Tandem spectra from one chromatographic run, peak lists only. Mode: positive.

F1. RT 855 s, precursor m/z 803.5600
mz_array = [203.0874, 204.0764, 219.1403, 220.1312, 221.1358, 505.1349, 506.0737, 560.5948, 561.3607, 562.3134, 618.2098, 674.3772, 729.2410, 730.3137, 783.7669, 784.6035, 785.6846, 786.4199]
intensity_array = [64, 45, 1000, 792, 189, 15, 23, 21, 26, 24, 16, 21, 35, 102, 14, 47, 179, 363]

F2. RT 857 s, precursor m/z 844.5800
mz_array = [408.2491, 513.6136, 517.5928, 613.1588, 616.6057, 686.3329, 709.5432, 748.2360, 759.1981, 760.2887, 763.9499, 777.0293, 784.8810, 787.6937, 788.7129, 792.8749, 801.0567, 826.5183]
intensity_array = [644, 211, 165, 220, 136, 163, 293, 383, 528, 138, 234, 160, 230, 133, 206, 182, 183, 1000]

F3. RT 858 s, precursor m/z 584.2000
mz_array = [163.0605, 237.0794, 238.0798, 239.0760, 311.0979, 312.0988, 313.0955]
intensity_array = [17, 1000, 334, 557, 50, 28, 56]

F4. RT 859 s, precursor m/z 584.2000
mz_array = [237.0294, 238.0531, 239.0419, 311.0547, 312.0749, 313.1761, 371.0248, 372.0273, 373.0447, 532.9991, 534.3076, 535.0879]
intensity_array = [214, 81, 123, 16, 12, 32, 20, 17, 42, 15, 112, 1000]

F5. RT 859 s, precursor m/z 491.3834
mz_array = [277.2867, 371.1817, 379.0969, 397.0926, 403.3250, 406.0324, 407.0835, 417.1988, 429.2412, 431.3950, 432.6529, 433.3398, 435.1201, 445.2995, 455.3906, 473.3249, 474.2116, 482.9566]
intensity_array = [40, 138, 59, 83, 75, 66, 47, 78, 47, 259, 43, 139, 334, 46, 98, 1000, 165, 415]

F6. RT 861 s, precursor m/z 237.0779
mz_array = [104.0278, 105.0332, 109.1001, 123.0682, 135.1023, 137.1397, 149.1959, 151.1092, 163.1358, 171.1408, 175.1730, 177.0605, 178.1942, 179.2011, 180.9597, 191.1592, 218.2156, 219.2122]
intensity_array = [506, 34, 84, 119, 47, 53, 32, 47, 62, 52, 62, 126, 47, 227, 50, 62, 149, 1000]

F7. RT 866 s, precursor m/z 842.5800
mz_array = [463.2009, 559.2225, 586.9665, 597.2744, 698.9706, 726.3181, 757.2069, 758.1176, 782.7858, 783.9781, 784.9219, 786.2023, 796.4401, 798.9066, 806.3436, 820.2260, 823.8859, 824.6583]
intensity_array = [354, 242, 256, 215, 282, 271, 956, 1000, 579, 831, 411, 243, 241, 282, 724, 632, 530, 441]

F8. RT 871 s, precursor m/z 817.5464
mz_array = [178.9076, 203.0783, 219.0826, 283.0136, 576.3152, 632.2792, 687.0327, 688.2692, 732.1129, 733.1059, 743.5879, 744.3941, 754.9043, 757.7845, 759.2828, 784.6108, 799.3608, 800.4164]
intensity_array = [56, 76, 1000, 46, 83, 108, 88, 206, 56, 73, 187, 405, 41, 50, 89, 39, 85, 262]

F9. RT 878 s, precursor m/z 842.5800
mz_array = [582.6017, 657.4105, 671.0393, 680.3328, 707.2689, 715.5504, 754.5789, 757.3433, 758.2558, 768.5190, 772.6007, 783.2557, 784.5336, 796.7941, 798.5595, 799.8895, 806.7828, 824.6835]
intensity_array = [184, 256, 211, 193, 290, 227, 206, 1000, 468, 215, 268, 540, 280, 294, 181, 221, 337, 854]

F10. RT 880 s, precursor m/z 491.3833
mz_array = [106.1103, 109.1003, 111.9419, 119.8457, 142.9474, 164.9199, 189.1051, 211.1478, 224.1342, 284.2378, 298.6888, 347.6625, 357.1465, 371.1624, 372.1654, 413.3430, 417.2242, 429.1937]
intensity_array = [121, 128, 158, 130, 201, 172, 140, 152, 152, 134, 143, 127, 223, 1000, 288, 126, 214, 127]

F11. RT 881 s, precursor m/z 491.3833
mz_array = [123.0566, 309.1379, 345.1964, 355.0162, 371.1748, 375.3233, 387.4257, 403.3371, 405.7253, 431.2215, 433.3602, 435.2710, 449.3035, 455.4427, 473.3046, 474.3382, 482.7525, 483.4505]
intensity_array = [66, 126, 68, 72, 77, 63, 67, 125, 79, 228, 214, 147, 84, 129, 1000, 296, 590, 149]

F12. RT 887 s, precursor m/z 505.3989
mz_array = [136.9834, 196.9934, 297.1289, 357.2628, 370.6747, 391.2643, 405.3424, 415.2993, 421.0295, 445.3544, 447.3729, 460.5428, 486.7900, 487.5224, 488.4188, 496.8137, 497.4498, 505.3953]
intensity_array = [149, 110, 85, 93, 175, 91, 86, 102, 249, 240, 150, 91, 175, 954, 351, 1000, 448, 553]

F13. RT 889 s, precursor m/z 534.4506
mz_array = [329.1632, 371.1837, 409.1825, 446.1978, 447.3108, 449.0192, 450.2169, 470.4373, 473.6584, 474.3291, 475.1822, 477.1343, 479.2589, 498.4412, 515.7446, 516.4843, 517.3474, 525.6265]
intensity_array = [230, 506, 215, 189, 945, 234, 255, 282, 295, 515, 274, 314, 346, 378, 275, 1000, 542, 230]

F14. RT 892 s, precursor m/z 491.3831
mz_array = [219.1698, 309.1115, 371.1708, 375.3711, 403.2993, 404.2141, 417.2258, 419.0768, 428.2786, 431.3968, 433.2602, 435.2388, 455.3806, 462.1507, 473.2999, 474.1886, 482.7342, 483.3492]
intensity_array = [86, 48, 96, 63, 109, 48, 79, 53, 55, 279, 181, 112, 77, 57, 1000, 195, 558, 170]

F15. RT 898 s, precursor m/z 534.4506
mz_array = [364.2963, 371.1102, 436.4203, 440.2653, 447.3145, 452.8658, 460.2493, 461.2834, 471.1462, 474.4118, 476.3107, 489.1355, 490.6755, 492.4781, 498.4359, 516.3314, 517.1931, 525.6241]
intensity_array = [92, 289, 90, 103, 1000, 84, 161, 85, 186, 251, 83, 141, 93, 88, 163, 480, 480, 227]

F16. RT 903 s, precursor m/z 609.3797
mz_array = [311.3309, 363.2735, 387.3099, 403.2743, 419.1654, 460.9059, 473.0662, 475.2227, 479.0243, 512.6932, 549.3133, 550.6567, 553.2981, 565.3752, 575.2361, 590.9788, 592.2235, 599.6288]
intensity_array = [140, 230, 113, 112, 753, 265, 118, 1000, 84, 82, 253, 117, 153, 142, 80, 314, 431, 188]

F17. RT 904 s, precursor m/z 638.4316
mz_array = [133.0984, 338.3475, 353.0578, 495.2464, 508.4444, 524.7131, 548.5650, 551.3731, 552.3999, 553.3478, 575.4326, 581.0536, 582.2611, 620.5546, 621.4733, 628.4051, 629.7535, 630.5858]
intensity_array = [145, 81, 81, 150, 116, 96, 344, 1000, 99, 101, 92, 171, 781, 301, 448, 253, 372, 238]

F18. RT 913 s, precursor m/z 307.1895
mz_array = [109.1005, 149.0232, 169.0459, 220.0680, 226.8857, 238.0785, 251.0467, 289.1021, 307.1856]
intensity_array = [11, 1000, 53, 287, 70, 327, 47, 24, 35]

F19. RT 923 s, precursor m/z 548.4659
mz_array = [91.9354, 101.1185, 139.1142, 196.2419, 204.9792, 215.1319, 264.0811, 301.1485, 307.7200, 319.1588, 345.1366, 346.1408, 347.1513, 348.1415, 349.1304, 363.1472, 364.1520, 367.1380]
intensity_array = [27, 22, 23, 25, 42, 46, 26, 35, 26, 89, 1000, 137, 31, 26, 142, 425, 50, 64]

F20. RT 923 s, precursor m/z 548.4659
mz_array = [345.0802, 346.2529, 347.1613, 348.2265, 349.1404, 363.2178, 408.0780, 409.2919, 488.1281, 489.2932, 490.3442, 502.3155, 512.3381, 513.4110, 530.4265, 531.4645, 540.4730, 548.4607]
intensity_array = [1000, 142, 38, 55, 142, 79, 164, 28, 70, 102, 29, 29, 30, 35, 364, 226, 27, 184]

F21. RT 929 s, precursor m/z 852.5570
mz_array = [203.0393, 264.8986, 282.9165, 283.7958, 401.1269, 570.4578, 581.1874, 592.4059, 610.3661, 834.3627]
intensity_array = [13, 27, 1000, 12, 13, 391, 16, 420, 93, 14]

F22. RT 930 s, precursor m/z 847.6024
mz_array = [425.1579, 457.2991, 547.3771, 572.5134, 573.6054, 607.1905, 691.4385, 715.5576, 717.4016, 733.4694, 777.6275, 787.5160, 811.5393, 813.4965, 815.2383, 824.3647, 829.9659, 831.2160]
intensity_array = [371, 246, 259, 265, 229, 222, 290, 309, 234, 259, 300, 706, 258, 223, 331, 274, 1000, 663]

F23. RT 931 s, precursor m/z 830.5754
mz_array = [184.0104, 415.3516, 541.1874, 570.5112, 588.4111, 645.3706, 674.3141, 684.6290, 685.3708, 686.5238, 728.7919, 743.7034, 770.6780, 784.5464, 786.8033, 798.4930, 812.5222, 813.5934]
intensity_array = [91, 59, 121, 608, 112, 1000, 174, 156, 533, 214, 70, 60, 67, 227, 85, 71, 288, 118]

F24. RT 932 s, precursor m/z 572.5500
mz_array = [121.0123, 123.0557, 135.0459, 136.0422, 137.0222, 149.0705, 151.0836, 225.1693, 226.1935, 254.2810, 255.2921, 272.2599, 273.2829, 274.2634, 328.3090, 329.3230, 497.4985, 515.5112]
intensity_array = [65, 71, 129, 83, 82, 69, 65, 541, 351, 215, 222, 974, 1000, 89, 140, 186, 244, 63]

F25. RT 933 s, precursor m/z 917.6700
mz_array = [469.2506, 470.2409, 471.2471, 570.4713, 899.4456]
intensity_array = [571, 1000, 603, 41, 14]

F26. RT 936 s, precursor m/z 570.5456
mz_array = [121.1065, 123.1121, 125.0975, 135.0610, 137.0494, 149.0764, 151.1636, 153.0815, 163.0649, 207.1815, 225.1874, 226.2492, 254.3000, 272.2883, 273.2842, 283.2856, 496.4746, 514.3862]
intensity_array = [25, 30, 29, 86, 55, 46, 31, 27, 39, 36, 359, 30, 183, 1000, 35, 24, 143, 69]

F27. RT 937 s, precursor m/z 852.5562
mz_array = [202.9906, 265.0546, 282.9920, 283.7257, 401.2524, 569.8296, 570.5254, 581.2249, 592.4915, 610.4001, 628.3309, 834.6072]
intensity_array = [11, 36, 1000, 23, 15, 19, 387, 12, 454, 104, 13, 11]

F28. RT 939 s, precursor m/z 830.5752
mz_array = [537.3590, 570.5613, 571.6508, 588.3522, 629.4645, 641.5197, 645.3468, 674.4098, 685.4906, 692.3514, 722.4122, 730.6359, 745.2481, 756.7709, 770.5943, 774.2516, 812.4904, 813.5518]
intensity_array = [274, 1000, 271, 413, 189, 126, 720, 127, 309, 139, 212, 127, 144, 207, 215, 324, 698, 490]

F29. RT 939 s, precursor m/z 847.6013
mz_array = [336.0947, 401.1504, 517.3998, 544.2550, 563.2607, 645.6076, 658.4473, 691.0734, 732.6558, 746.8423, 758.4753, 773.4609, 785.5630, 789.3944, 791.7726, 803.5851, 829.3887, 838.5226]
intensity_array = [372, 382, 262, 228, 227, 322, 241, 256, 315, 268, 365, 248, 399, 282, 510, 233, 1000, 228]

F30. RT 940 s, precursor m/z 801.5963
mz_array = [183.9678, 219.1409, 222.0565, 463.2316, 523.1826, 536.2732, 592.2982, 606.3268, 607.3073, 608.3093, 634.3943, 635.3621, 636.3291, 637.2929, 652.3231, 713.4097, 714.3932, 755.4721]
intensity_array = [192, 64, 43, 41, 189, 19, 60, 52, 303, 32, 136, 499, 1000, 28, 192, 41, 76, 76]

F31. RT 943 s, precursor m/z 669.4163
mz_array = [197.0494, 309.0885, 369.3504, 377.2655, 395.3473, 469.2495, 479.2570, 548.3732, 557.2683, 583.8230, 609.3676, 611.3449, 613.3133, 625.7162, 639.3307, 640.5449, 651.3257, 652.5709]
intensity_array = [62, 62, 52, 66, 72, 47, 97, 109, 105, 102, 125, 962, 1000, 61, 76, 74, 248, 62]

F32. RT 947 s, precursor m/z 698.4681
mz_array = [206.0892, 209.0239, 322.2257, 369.0925, 399.6794, 425.2447, 555.4128, 611.2817, 611.9158, 613.1419, 638.3658, 639.4854, 642.2509, 652.6776, 668.0815, 668.9945, 680.2892, 681.4486]
intensity_array = [16, 19, 18, 16, 21, 15, 29, 1000, 27, 17, 25, 18, 18, 15, 15, 20, 42, 62]

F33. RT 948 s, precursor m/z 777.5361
mz_array = [95.0853, 110.0211, 120.9661, 207.9981, 225.2214, 272.2966, 401.2064, 448.2813, 570.5474, 592.5291, 610.5405, 690.5068]
intensity_array = [11, 34, 148, 1000, 17, 21, 11, 15, 339, 122, 11, 24]

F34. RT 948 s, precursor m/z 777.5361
mz_array = [207.9835, 209.0723, 461.3430, 488.2675, 506.2977, 535.3693, 569.6845, 570.5464, 592.4966, 610.5950, 678.7314, 679.5471, 680.2158, 689.6205, 690.5110, 759.6071]
intensity_array = [1000, 11, 35, 36, 13, 40, 36, 901, 340, 54, 30, 344, 11, 37, 962, 12]

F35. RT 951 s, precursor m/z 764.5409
mz_array = [176.8961, 194.9161, 195.8036, 448.2045, 475.2946, 493.2122, 522.2380, 540.2184, 570.4564, 591.6871, 592.4780, 610.4913, 690.5161, 708.4461, 746.4643]
intensity_array = [17, 969, 14, 21, 14, 18, 40, 12, 884, 38, 1000, 84, 11, 11, 25]

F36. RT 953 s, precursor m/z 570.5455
mz_array = [121.0853, 123.0361, 125.0930, 135.0045, 137.0427, 144.0937, 149.0427, 151.1864, 153.0720, 158.1407, 163.0137, 207.1084, 225.1499, 254.2544, 272.2617, 328.2605, 496.4844, 514.3871]
intensity_array = [33, 41, 29, 82, 49, 25, 60, 34, 27, 31, 31, 49, 440, 175, 1000, 172, 147, 40]

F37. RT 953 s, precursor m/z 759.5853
mz_array = [281.0716, 340.8367, 517.3555, 539.3436, 570.4826, 572.5558, 573.5623, 574.6296, 645.5352, 685.3694, 697.5541, 699.3270, 700.4167, 701.3336, 717.8644, 740.3749, 741.4221, 742.4897]
intensity_array = [413, 181, 535, 180, 1000, 660, 287, 791, 269, 184, 197, 199, 257, 620, 223, 189, 540, 469]

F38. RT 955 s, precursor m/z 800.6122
mz_array = [230.9948, 510.5287, 511.2916, 526.3077, 570.4960, 582.3692, 626.9111, 646.4890, 650.8698, 679.4050, 712.4052, 713.5109, 741.8058, 744.4941, 749.4276, 781.5558, 782.6805, 800.6100]
intensity_array = [935, 149, 328, 95, 1000, 224, 163, 93, 106, 110, 242, 339, 196, 208, 94, 280, 283, 485]

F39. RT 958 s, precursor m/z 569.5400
mz_array = [123.0234, 135.0510, 137.1437, 144.1310, 149.1258, 151.0823, 153.0986, 158.1563, 163.1820, 172.1597, 207.1666, 225.0952, 254.2894, 272.2987, 283.2258, 328.2392, 496.4438, 514.4670]
intensity_array = [52, 122, 46, 32, 50, 60, 41, 37, 31, 43, 31, 546, 235, 1000, 35, 216, 133, 31]

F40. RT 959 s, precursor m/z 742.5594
mz_array = [228.8869, 310.2682, 425.3638, 453.3094, 570.5361, 571.6238, 589.3318, 613.6356, 618.4375, 620.3934, 644.4606, 655.1998, 677.1581, 682.6691, 684.5112, 710.5037, 724.5592, 725.4376]
intensity_array = [47, 34, 31, 39, 1000, 28, 28, 43, 64, 38, 42, 29, 31, 35, 44, 74, 315, 71]

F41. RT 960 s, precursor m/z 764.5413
mz_array = [176.8840, 194.8987, 401.1405, 448.1807, 475.1442, 493.1928, 522.2891, 569.6963, 570.4607, 591.5051, 592.4456, 610.5234, 746.4623]
intensity_array = [21, 1000, 11, 23, 14, 29, 39, 40, 821, 37, 999, 73, 17]

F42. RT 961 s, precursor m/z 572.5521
mz_array = [121.0463, 123.0630, 135.0562, 136.0413, 137.0674, 149.0824, 163.0547, 225.1448, 226.1884, 254.3143, 255.2814, 272.2740, 273.2806, 274.2665, 328.3109, 329.3068, 497.5008, 498.5613]
intensity_array = [51, 81, 134, 69, 69, 74, 51, 482, 359, 201, 236, 934, 1000, 135, 149, 183, 229, 62]

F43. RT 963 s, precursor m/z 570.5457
mz_array = [121.0222, 123.0363, 135.0026, 137.0252, 149.0944, 153.0890, 158.2061, 172.2177, 207.1829, 225.1167, 226.1550, 254.2279, 255.2162, 272.2203, 273.2237, 328.2520, 496.4241, 497.3970]
intensity_array = [39, 53, 109, 55, 46, 35, 42, 36, 42, 447, 78, 221, 49, 1000, 230, 180, 113, 55]

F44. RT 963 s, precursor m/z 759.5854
mz_array = [282.0630, 454.4882, 503.9323, 520.1105, 570.4082, 571.3276, 576.3398, 593.3816, 594.3965, 629.2744, 657.5554, 671.7074, 682.2853, 699.3183, 701.2915, 713.5003, 741.7424, 742.5400]
intensity_array = [330, 373, 432, 358, 669, 372, 678, 511, 505, 366, 359, 555, 367, 521, 906, 350, 1000, 730]

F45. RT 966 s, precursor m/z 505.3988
mz_array = [179.0220, 285.2235, 357.3720, 374.1465, 401.0108, 405.2480, 412.9403, 417.3949, 431.2241, 434.3397, 441.4926, 445.3728, 449.0197, 487.4045, 488.4143, 496.9106, 497.5238, 505.3955]
intensity_array = [106, 88, 68, 87, 69, 87, 72, 87, 143, 118, 71, 124, 82, 1000, 205, 650, 233, 507]

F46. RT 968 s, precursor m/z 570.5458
mz_array = [121.1483, 123.0766, 135.0999, 137.1206, 149.0506, 151.0420, 177.0867, 207.2469, 225.1555, 226.2755, 254.2998, 271.2803, 272.2709, 273.3045, 328.3510, 496.5038, 514.4085, 553.4886]
intensity_array = [37, 106, 109, 30, 40, 52, 30, 48, 471, 34, 181, 59, 1000, 48, 179, 139, 49, 34]

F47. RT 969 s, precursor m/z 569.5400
mz_array = [120.9876, 122.9981, 135.0788, 136.9950, 149.0030, 151.0213, 152.9737, 163.0781, 172.0987, 207.1656, 225.0983, 253.2267, 254.1800, 271.2059, 272.1954, 328.2373, 496.4322, 514.4932]
intensity_array = [51, 65, 105, 56, 61, 36, 35, 40, 29, 49, 492, 31, 238, 155, 1000, 142, 136, 27]

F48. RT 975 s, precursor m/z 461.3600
mz_array = [85.0848, 97.1161, 99.0631, 141.0378, 148.9731, 153.8596, 155.0654, 166.9505, 288.3596, 289.0927, 301.1586, 303.2307, 307.0881, 321.1754, 373.2975, 405.3253, 443.3307, 444.1242]
intensity_array = [480, 34, 474, 960, 101, 14, 681, 39, 158, 1000, 12, 568, 426, 249, 11, 10, 13, 10]

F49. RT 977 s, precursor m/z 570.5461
mz_array = [121.0646, 123.0483, 134.9586, 137.0868, 149.0532, 151.0946, 172.0991, 207.1353, 225.1456, 254.2439, 271.3212, 272.2688, 328.3004, 371.2429, 496.4630, 514.4385, 552.5461, 553.4238]
intensity_array = [47, 54, 156, 72, 62, 44, 57, 67, 611, 283, 66, 1000, 193, 54, 107, 44, 48, 140]

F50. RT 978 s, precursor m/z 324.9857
mz_array = [135.8342, 137.1311, 140.0519, 179.0778, 181.1621, 193.1304, 197.1480, 207.1541, 211.1192, 243.2911, 263.2165, 264.1806, 265.2692, 281.1469, 289.2282, 293.3032, 307.3032, 308.1828]
intensity_array = [87, 68, 66, 117, 80, 91, 63, 100, 78, 64, 81, 102, 205, 61, 104, 66, 1000, 193]

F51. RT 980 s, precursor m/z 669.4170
mz_array = [322.0629, 343.1498, 369.1380, 479.2602, 549.4091, 553.2496, 557.0396, 571.5085, 584.0700, 585.0309, 609.3496, 611.2327, 611.8708, 613.2612, 633.3426, 637.5767, 650.8989, 651.5369]
intensity_array = [31, 42, 68, 48, 75, 31, 42, 47, 66, 43, 57, 1000, 65, 625, 41, 51, 47, 129]

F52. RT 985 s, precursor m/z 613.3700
mz_array = [444.1806, 445.1832, 499.2397, 500.2429, 501.2459, 556.3060, 557.3092, 613.3680]
intensity_array = [72, 82, 53, 459, 1000, 48, 264, 22]

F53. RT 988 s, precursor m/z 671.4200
mz_array = [362.4108, 371.1202, 556.4795, 557.4421, 583.4513, 585.7808, 609.3551, 611.3638, 612.3785, 613.3632, 615.3679, 626.6105, 627.5663, 635.5501, 642.5175, 652.6037, 653.4280, 654.3695]
intensity_array = [71, 60, 115, 67, 66, 142, 75, 304, 1000, 310, 61, 64, 67, 71, 67, 86, 456, 128]

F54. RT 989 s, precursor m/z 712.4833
mz_array = [149.1383, 411.0901, 423.3967, 449.2463, 453.3250, 470.2373, 471.4963, 553.4145, 554.3965, 555.2388, 611.3783, 613.4294, 627.1174, 635.4175, 652.3975, 668.5479, 694.4276, 695.3705]
intensity_array = [134, 129, 168, 179, 108, 228, 115, 109, 753, 99, 1000, 150, 549, 149, 266, 111, 367, 693]

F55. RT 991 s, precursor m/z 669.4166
mz_array = [244.0216, 305.1626, 313.1117, 329.1309, 383.3876, 429.2191, 439.1891, 479.6893, 515.4683, 520.1487, 530.8801, 585.0100, 611.4008, 613.2109, 637.5833, 639.2364, 639.8704, 651.4778]
intensity_array = [68, 65, 83, 69, 66, 174, 72, 79, 65, 82, 64, 101, 1000, 374, 82, 139, 73, 171]

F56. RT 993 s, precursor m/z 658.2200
mz_array = [163.0604, 181.0714, 223.0653, 237.0792, 238.0799, 239.0757, 311.0972, 312.0982, 313.0946]
intensity_array = [61, 10, 12, 1000, 294, 431, 50, 18, 44]

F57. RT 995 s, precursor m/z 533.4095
mz_array = [96.9985, 111.0293, 112.0777, 124.9593, 167.1122, 185.1142, 273.1252, 274.1197, 275.1248, 291.0923, 292.1481, 293.1257, 345.1580, 346.1726, 347.1361, 513.6113, 514.3445, 515.2990]
intensity_array = [28, 103, 28, 38, 41, 49, 161, 198, 324, 103, 167, 257, 268, 553, 1000, 29, 182, 607]

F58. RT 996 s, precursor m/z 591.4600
mz_array = [197.0002, 235.1633, 295.1223, 365.3339, 461.2148, 503.4350, 517.3526, 527.5185, 531.5536, 532.3890, 533.3637, 535.2791, 545.5135, 546.9330, 555.3260, 572.7877, 573.4908, 574.3489]
intensity_array = [58, 44, 49, 45, 68, 49, 108, 51, 254, 233, 1000, 213, 52, 57, 109, 203, 781, 513]

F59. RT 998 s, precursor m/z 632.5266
mz_array = [93.8858, 102.1275, 114.8870, 154.8370, 160.9579, 241.0685, 241.9043, 297.1730, 311.1378, 329.1454, 330.1554, 346.7011, 351.1840, 359.8627, 388.8372, 401.1665, 402.1693, 550.9576]
intensity_array = [13, 1000, 17, 14, 46, 18, 16, 26, 23, 191, 19, 13, 27, 16, 13, 438, 53, 17]

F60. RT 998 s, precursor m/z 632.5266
mz_array = [306.7335, 329.0378, 330.0654, 331.0405, 392.0211, 393.1113, 401.0714, 402.1216, 501.1882, 531.3042, 546.9963, 571.6663, 572.6702, 573.5861, 597.2153, 613.5643, 614.4165, 615.2662]
intensity_array = [120, 554, 156, 91, 478, 164, 1000, 194, 120, 467, 221, 89, 265, 92, 80, 176, 425, 397]

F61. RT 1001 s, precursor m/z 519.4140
mz_array = [300.9366, 383.8497, 385.1211, 387.1253, 433.9168, 437.3478, 445.0327, 457.1456, 459.1361, 460.0189, 461.2724, 463.1570, 474.9630, 477.4897, 483.2679, 501.3744, 502.4212, 510.2581]
intensity_array = [56, 47, 51, 75, 129, 62, 79, 107, 339, 80, 119, 70, 89, 83, 107, 1000, 124, 53]

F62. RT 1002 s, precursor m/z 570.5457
mz_array = [135.0045, 137.1087, 149.0155, 172.2217, 225.1362, 254.1925, 271.2646, 272.2727, 328.3052, 329.1184, 330.2867, 371.1483, 484.9447, 496.4930, 508.1309, 514.2689, 552.3650, 553.3297]
intensity_array = [114, 56, 71, 66, 522, 218, 104, 1000, 229, 121, 92, 221, 51, 138, 50, 71, 119, 597]

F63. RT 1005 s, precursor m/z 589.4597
mz_array = [267.2306, 289.2663, 301.0838, 311.1142, 325.0151, 453.2149, 459.3146, 487.3587, 497.2452, 501.4980, 505.2495, 515.3371, 529.2234, 531.3686, 553.4739, 571.4390, 572.3828, 581.2117]
intensity_array = [110, 159, 92, 141, 121, 111, 150, 133, 101, 165, 317, 102, 539, 1000, 148, 833, 337, 103]

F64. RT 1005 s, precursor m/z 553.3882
mz_array = [205.1582, 206.1615, 219.1741, 220.1770, 263.1977, 313.1803, 334.1739, 553.3899]
intensity_array = [24, 16, 20, 17, 61, 1000, 16, 267]

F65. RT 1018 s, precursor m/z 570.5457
mz_array = [120.9667, 123.0572, 135.0685, 137.1357, 149.0473, 151.1011, 163.0623, 207.0892, 225.1407, 254.2200, 271.3228, 272.2391, 299.2157, 328.2912, 371.1111, 496.4173, 552.3574, 553.3533]
intensity_array = [36, 49, 113, 37, 63, 50, 28, 51, 472, 224, 64, 1000, 48, 150, 37, 132, 35, 109]

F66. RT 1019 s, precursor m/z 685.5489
mz_array = [570.4554, 666.3480, 667.4317, 668.3984]
intensity_array = [1000, 13, 75, 265]

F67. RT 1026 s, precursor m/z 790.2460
mz_array = [149.0448, 184.0729, 237.0792, 262.2539, 266.9995, 281.0519, 285.0100, 299.0594, 341.0172, 355.0693, 359.0253, 500.1742, 502.1413, 546.2501, 668.4358, 727.4412, 729.4540, 730.4637]
intensity_array = [80, 1000, 323, 75, 81, 229, 141, 98, 125, 402, 162, 72, 70, 108, 74, 82, 526, 113]

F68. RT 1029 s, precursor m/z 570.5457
mz_array = [120.9796, 123.0060, 135.0610, 137.0575, 149.0890, 163.1484, 207.1880, 225.1246, 254.2149, 271.2656, 272.2123, 273.2995, 299.2266, 328.2802, 371.1638, 496.4713, 552.5927, 553.4652]
intensity_array = [46, 46, 92, 71, 49, 36, 52, 453, 245, 77, 1000, 35, 63, 169, 55, 118, 69, 110]

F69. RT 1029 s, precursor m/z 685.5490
mz_array = [426.2687, 429.0997, 570.4606, 591.4102, 667.3286, 668.3941]
intensity_array = [12, 13, 1000, 13, 67, 273]

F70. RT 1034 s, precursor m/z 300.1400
mz_array = [93.0874, 114.1036, 133.0106, 140.0063, 141.9326, 145.0212, 153.0121, 160.1163, 187.1501, 216.1903, 240.0083, 241.0456, 243.2836, 244.0463, 245.1111, 277.1422, 282.2296, 283.2805]
intensity_array = [76, 139, 69, 31, 67, 128, 35, 43, 41, 84, 269, 222, 143, 54, 281, 78, 1000, 991]

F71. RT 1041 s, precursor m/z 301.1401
mz_array = [113.1493, 129.0542, 143.0138, 152.9632, 167.8879, 170.9969, 173.0826, 175.0177, 228.9831, 240.2953, 241.1421, 243.2400, 245.0241, 255.2109, 256.9360, 259.0995, 283.1529, 283.9579]
intensity_array = [16, 17, 20, 22, 18, 48, 24, 20, 30, 1000, 136, 57, 25, 35, 34, 201, 137, 19]

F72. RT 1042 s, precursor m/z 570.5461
mz_array = [121.0411, 123.0259, 135.0276, 136.9842, 149.0425, 151.1000, 207.2026, 225.0877, 254.1926, 271.3054, 272.2023, 299.2311, 328.2319, 371.1316, 496.4292, 514.4473, 552.4524, 553.3134]
intensity_array = [49, 67, 89, 62, 74, 50, 62, 461, 278, 86, 1000, 57, 174, 99, 126, 66, 56, 259]

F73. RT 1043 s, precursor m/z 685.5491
mz_array = [372.1971, 425.1791, 426.1776, 429.1689, 430.0000, 431.0597, 570.4747, 597.6424, 599.9642, 600.8892, 609.3174, 611.2008, 623.4852, 625.4579, 626.4666, 627.4795, 667.3108, 668.4148]
intensity_array = [11, 11, 13, 15, 33, 23, 1000, 11, 35, 35, 12, 13, 13, 32, 15, 24, 130, 268]

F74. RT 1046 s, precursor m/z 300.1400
mz_array = [95.0554, 109.0203, 109.8628, 113.0884, 114.0944, 149.0142, 166.1858, 168.0831, 182.1922, 227.2449, 241.0102, 244.0303, 254.0731, 258.1999, 259.1215, 282.2185, 283.1830, 292.1030]
intensity_array = [229, 99, 113, 96, 177, 181, 153, 119, 101, 185, 201, 155, 222, 105, 115, 501, 1000, 179]

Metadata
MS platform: LTQ Velos ETD
Run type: pooled QC
Method: LC-MS/MS lipidomics, positive mode
Data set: Undiagnosed Disease Network Study Results, CSF lipidomics and metabolomics
Tags: metabolomics, lipidomics, rare disease, cerebrospinal fluid, undiagnosed diseases
